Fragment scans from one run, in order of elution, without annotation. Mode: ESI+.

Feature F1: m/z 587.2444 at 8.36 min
'82.875','20';
'199.182','15';
'235.952','16';
'253.109','14';
'290.298','17';
'320.227','14';
'320.897','14';
'370.172','21';
'421.181','21';
'449.362','17';
'482.220','19';
'496.208','21';
'511.209','24';
'514.222','19';
'515.242','19';
'527.206','55';
'543.238','100';
'544.327','15';
'559.231','16';
'568.498','20';
'569.338','15';
'585.449','17'

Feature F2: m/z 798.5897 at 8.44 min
'117.071','6';
'119.086','5';
'157.098','5';
'159.110','5';
'175.147','4';
'184.044','6';
'184.073','100';
'184.187','5';
'185.070','5';
'187.149','5';
'211.150','5';
'213.162','5';
'243.933','5';
'267.209','6';
'331.229','7';
'359.268','5';
'402.235','5';
'429.253','5';
'634.452','5';
'739.515','5';
'780.544','8';
'783.566','5'

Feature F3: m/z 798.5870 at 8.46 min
'107.059','5';
'117.075','5';
'120.089','5';
'125.000','5';
'184.074','100';
'185.079','11';
'191.109','4';
'209.122','4';
'226.948','6';
'239.179','9';
'243.103','4';
'267.204','5';
'267.226','4';
'285.226','5';
'359.268','7';
'360.259','6';
'437.232','5';
'458.353','5';
'633.430','8';
'765.633','5';
'780.556','8';
'798.575','9'

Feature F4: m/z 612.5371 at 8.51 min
'109.097','10';
'139.106','10';
'153.174','12';
'158.969','11';
'171.065','18';
'177.161','18';
'179.181','10';
'195.172','21';
'196.175','12';
'209.139','10';
'255.117','10';
'257.251','11';
'277.144','15';
'297.205','100';
'298.216','10';
'341.161','10';
'356.273','11';
'360.892','11';
'368.893','10';
'382.864','10';
'418.750','13';
'548.439','10'

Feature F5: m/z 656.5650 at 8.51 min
'95.087','50';
'123.941','43';
'158.959','42';
'169.159','100';
'221.121','42';
'226.953','38';
'285.277','45';
'294.897','42';
'294.944','57';
'297.181','48';
'350.878','52';
'353.122','50';
'364.845','37';
'381.685','54';
'383.297','46';
'410.858','41';
'462.376','38';
'482.250','44';
'574.177','39';
'613.015','40';
'640.683','44';
'654.507','90'

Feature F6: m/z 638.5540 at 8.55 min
'149.122','35';
'157.095','29';
'177.160','28';
'193.158','28';
'195.180','27';
'197.072','27';
'200.953','30';
'251.187','36';
'267.131','35';
'271.114','42';
'297.203','100';
'298.209','47';
'303.194','27';
'321.235','37';
'334.241','51';
'356.282','30';
'416.334','37';
'436.220','34';
'547.143','26';
'548.205','28';
'565.321','40';
'635.479','28'

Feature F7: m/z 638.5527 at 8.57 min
'105.071','33';
'111.117','28';
'117.068','31';
'119.084','42';
'135.003','28';
'147.117','31';
'162.132','32';
'163.150','34';
'185.142','30';
'189.127','34';
'243.942','33';
'259.927','32';
'283.217','32';
'285.216','37';
'297.206','100';
'321.136','30';
'326.914','38';
'334.242','30';
'335.250','69';
'356.278','30';
'459.348','33';
'477.381','32'

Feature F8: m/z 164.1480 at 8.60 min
'94.058','12';
'110.058','12';
'115.057','19';
'120.087','11';
'121.084','11';
'133.091','14';
'134.096','71';
'135.104','100';
'136.101','12';
'144.079','10';
'146.096','11';
'148.110','23';
'149.120','38';
'162.126','16';
'164.144','10'

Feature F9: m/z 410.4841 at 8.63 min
'107.961','75';
'120.976','79';
'133.095','70';
'150.129','65';
'156.813','61';
'158.190','90';
'184.076','77';
'186.222','70';
'195.063','40';
'199.080','100';
'203.108','36';
'211.011','66';
'214.247','74';
'240.266','47';
'251.165','66';
'271.327','49';
'297.160','65';
'308.054','75';
'343.141','66';
'351.307','53';
'391.207','52';
'408.180','45'

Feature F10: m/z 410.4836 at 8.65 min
'107.969','83';
'128.067','73';
'151.149','78';
'158.192','52';
'177.088','66';
'179.104','98';
'186.215','88';
'192.810','81';
'222.903','70';
'242.294','83';
'305.882','47';
'307.018','80';
'317.150','75';
'321.153','100';
'338.347','66';
'351.180','69';
'361.322','50';
'373.352','48';
'406.987','36'

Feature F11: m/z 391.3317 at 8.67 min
'92.055','9';
'95.082','10';
'113.093','8';
'123.080','9';
'137.094','8';
'151.148','8';
'153.122','10';
'165.158','9';
'168.151','9';
'177.164','9';
'179.142','100';
'180.147','18';
'184.073','9';
'191.149','8';
'193.155','9';
'231.212','10';
'237.065','8';
'261.215','11';
'276.167','8';
'282.280','10';
'300.903','8';
'335.254','8'

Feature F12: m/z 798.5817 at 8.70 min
'104.106','15';
'124.080','15';
'134.999','15';
'183.943','12';
'184.072','100';
'185.070','12';
'186.078','12';
'200.954','16';
'243.931','14';
'296.949','14';
'372.897','14';
'379.312','13';
'391.316','13';
'431.307','29';
'432.306','13';
'433.289','20';
'454.857','13';
'516.776','13';
'563.849','17';
'604.435','14';
'766.737','15';
'781.510','12'

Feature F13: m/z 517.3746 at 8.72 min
'102.962','35';
'107.966','42';
'139.113','43';
'158.966','100';
'197.078','43';
'226.947','48';
'231.110','35';
'278.037','62';
'294.942','66';
'295.225','39';
'307.193','36';
'332.897','39';
'346.197','42';
'385.299','45';
'446.658','41';
'457.367','50';
'470.449','44';
'485.318','46';
'501.356','34';
'514.578','56';
'515.428','44';
'515.550','38'

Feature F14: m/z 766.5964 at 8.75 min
'158.962','7';
'184.074','100';
'185.073','14';
'185.109','10';
'186.079','7';
'226.947','9';
'288.913','8';
'309.191','8';
'355.228','8';
'361.849','8';
'407.204','7';
'407.255','7';
'409.155','7';
'411.864','7';
'481.154','9';
'525.247','8';
'590.782','7';
'632.344','8';
'660.803','7';
'676.339','7';
'723.053','10';
'766.589','13'

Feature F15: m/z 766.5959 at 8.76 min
'98.982','8';
'184.072','100';
'185.079','16';
'186.077','7';
'226.952','13';
'242.923','5';
'243.945','6';
'288.943','6';
'303.981','6';
'326.889','5';
'339.190','7';
'401.242','15';
'408.035','5';
'424.344','5';
'430.937','6';
'441.219','7';
'481.385','6';
'490.827','8';
'520.431','5';
'619.200','8';
'660.377','5';
'763.503','8'

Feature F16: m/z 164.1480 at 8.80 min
'91.050','14';
'93.068','29';
'95.089','17';
'106.060','12';
'107.073','12';
'117.070','9';
'120.081','22';
'121.088','30';
'122.097','10';
'134.095','73';
'135.102','100';
'136.111','19';
'137.154','7';
'146.094','13';
'147.082','11';
'148.112','10';
'149.118','10';
'150.122','23';
'162.133','12'

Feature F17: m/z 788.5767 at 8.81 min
'158.957','35';
'184.073','59';
'217.915','37';
'220.103','47';
'271.070','29';
'294.937','29';
'310.923','41';
'349.186','37';
'362.881','55';
'363.693','43';
'378.897','29';
'414.317','29';
'427.258','29';
'545.853','32';
'605.488','32';
'653.158','34';
'657.478','45';
'680.813','31';
'726.022','31';
'729.479','100';
'730.487','41';
'731.481','41'

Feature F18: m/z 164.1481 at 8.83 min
'91.054','12';
'106.064','12';
'120.080','12';
'121.087','9';
'122.097','11';
'130.063','10';
'132.081','12';
'134.095','55';
'135.103','100';
'136.106','14';
'146.075','9';
'147.082','12';
'148.111','12';
'149.116','34';
'150.117','11'

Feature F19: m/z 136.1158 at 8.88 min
'95.087','9';
'97.014','7';
'105.061','11';
'106.062','22';
'107.074','10';
'108.077','12';
'115.055','5';
'118.067','25';
'119.077','9';
'120.080','55';
'121.088','100';
'121.937','3';
'122.089','20';
'124.074','9';
'125.091','9';
'133.090','10';
'134.096','22'

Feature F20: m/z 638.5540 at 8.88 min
'92.878','37';
'151.143','29';
'158.966','32';
'175.143','32';
'192.075','28';
'193.154','100';
'194.163','36';
'200.958','35';
'216.929','33';
'226.962','34';
'249.069','28';
'275.060','29';
'295.194','88';
'303.298','32';
'309.092','36';
'310.115','29';
'320.871','28';
'354.270','36';
'356.879','28';
'382.852','37';
'534.435','29';
'599.446','36'

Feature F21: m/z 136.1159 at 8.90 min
'91.052','6';
'92.045','5';
'93.058','6';
'93.071','7';
'94.065','7';
'103.053','8';
'104.052','6';
'105.061','5';
'106.063','27';
'107.068','16';
'108.083','5';
'113.025','4';
'118.062','6';
'118.858','8';
'119.082','5';
'120.081','71';
'121.088','100';
'122.091','30';
'123.098','5';
'132.082','5';
'133.090','6';
'134.096','28'

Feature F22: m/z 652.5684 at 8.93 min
'109.103','58';
'135.125','70';
'155.108','45';
'165.163','91';
'175.954','53';
'189.171','47';
'207.173','90';
'211.086','47';
'236.211','51';
'239.973','47';
'243.946','49';
'267.264','55';
'280.271','57';
'291.081','54';
'297.040','50';
'306.843','49';
'309.209','100';
'314.120','47';
'391.290','47';
'476.337','52';
'604.437','56';
'650.508','55'

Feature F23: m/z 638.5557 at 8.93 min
'109.099','29';
'137.064','37';
'151.153','27';
'165.164','32';
'171.041','30';
'171.177','26';
'252.154','26';
'267.267','39';
'268.274','29';
'277.943','28';
'293.129','31';
'295.122','29';
'295.193','93';
'296.186','26';
'296.214','30';
'297.205','100';
'298.209','57';
'315.900','31';
'356.289','27';
'558.467','36';
'595.468','33';
'612.759','29'

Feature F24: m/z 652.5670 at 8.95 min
'109.099','57';
'121.105','53';
'158.961','80';
'165.125','49';
'165.168','54';
'172.097','56';
'207.175','90';
'208.174','100';
'235.160','52';
'243.948','52';
'267.264','71';
'309.213','79';
'323.236','49';
'334.317','71';
'345.271','52';
'368.285','81';
'385.860','55';
'396.296','63';
'397.316','76';
'422.811','49';
'645.861','66';
'650.533','62'

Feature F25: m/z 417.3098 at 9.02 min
'123.116','12';
'131.082','13';
'137.137','15';
'145.097','12';
'147.977','12';
'150.125','11';
'161.133','10';
'166.055','10';
'171.039','11';
'183.111','13';
'184.077','11';
'203.108','15';
'215.143','12';
'219.140','17';
'281.102','12';
'363.278','14';
'378.168','10';
'385.272','100';
'386.272','18';
'387.270','15';
'387.311','14';
'415.225','23'

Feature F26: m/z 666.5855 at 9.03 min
'107.969','77';
'125.096','54';
'148.015','63';
'165.164','52';
'200.954','48';
'208.102','49';
'226.953','96';
'228.952','42';
'238.930','41';
'297.209','100';
'320.194','53';
'342.022','46';
'398.898','48';
'466.856','42';
'468.380','57';
'534.745','52';
'604.452','56';
'604.489','53';
'605.403','58';
'606.449','61';
'606.505','43';
'664.405','74'

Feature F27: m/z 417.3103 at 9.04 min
'132.985','8';
'155.106','6';
'179.141','6';
'181.158','5';
'193.158','7';
'199.148','6';
'217.120','7';
'223.102','8';
'237.050','6';
'295.122','6';
'363.283','10';
'365.294','8';
'366.280','6';
'379.212','5';
'385.271','100';
'386.276','14';
'386.318','6';
'387.275','8';
'388.276','5';
'388.469','5';
'401.278','7';
'415.210','7'

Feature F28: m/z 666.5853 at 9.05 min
'125.133','68';
'135.837','71';
'148.013','74';
'159.974','72';
'177.162','75';
'190.921','67';
'195.171','74';
'200.955','100';
'226.953','83';
'272.085','67';
'287.007','68';
'293.279','68';
'297.207','75';
'298.228','91';
'334.278','80';
'417.289','95';
'520.440','78';
'535.301','67';
'540.489','71';
'541.451','78';
'566.501','70';
'606.459','76'

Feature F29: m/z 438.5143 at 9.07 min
'107.965','59';
'133.104','45';
'184.055','75';
'184.887','46';
'214.252','100';
'223.090','37';
'252.144','20';
'270.316','53';
'271.020','35';
'279.172','55';
'283.841','19';
'336.184','34';
'363.273','65';
'364.720','49';
'371.198','35';
'377.227','45';
'400.322','52';
'401.346','29';
'431.714','37';
'436.017','27'

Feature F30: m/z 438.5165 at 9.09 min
'125.092','86';
'141.959','59';
'186.218','90';
'197.084','61';
'206.163','67';
'214.169','79';
'214.253','80';
'225.177','74';
'242.292','89';
'254.876','100';
'270.313','84';
'289.140','70';
'331.175','67';
'338.231','60';
'347.254','51';
'353.932','59';
'367.074','33';
'369.189','39';
'386.261','50';
'435.320','43';
'435.786','39';
'435.935','43'

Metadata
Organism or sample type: Acropora yongei
Mass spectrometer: maXis
Study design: Acropora yongei corals were examined for changes in platelet-activating factor (PAF) and related lipids under tissue growth, shading versus higher UV light, and competitive interactions.
Preparation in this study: Coral tissue extracted in 70% methanol, amitriptyline standard added, methanol blanks on 96-well plates; UPLC C18 with maXis Q-TOF, positive ESI, data-dependent MS/MS.
Sample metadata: extract: 70% methanol; material: coral tissue extract; method: C18 UPLC, positive ESI, maXis Q-TOF
Data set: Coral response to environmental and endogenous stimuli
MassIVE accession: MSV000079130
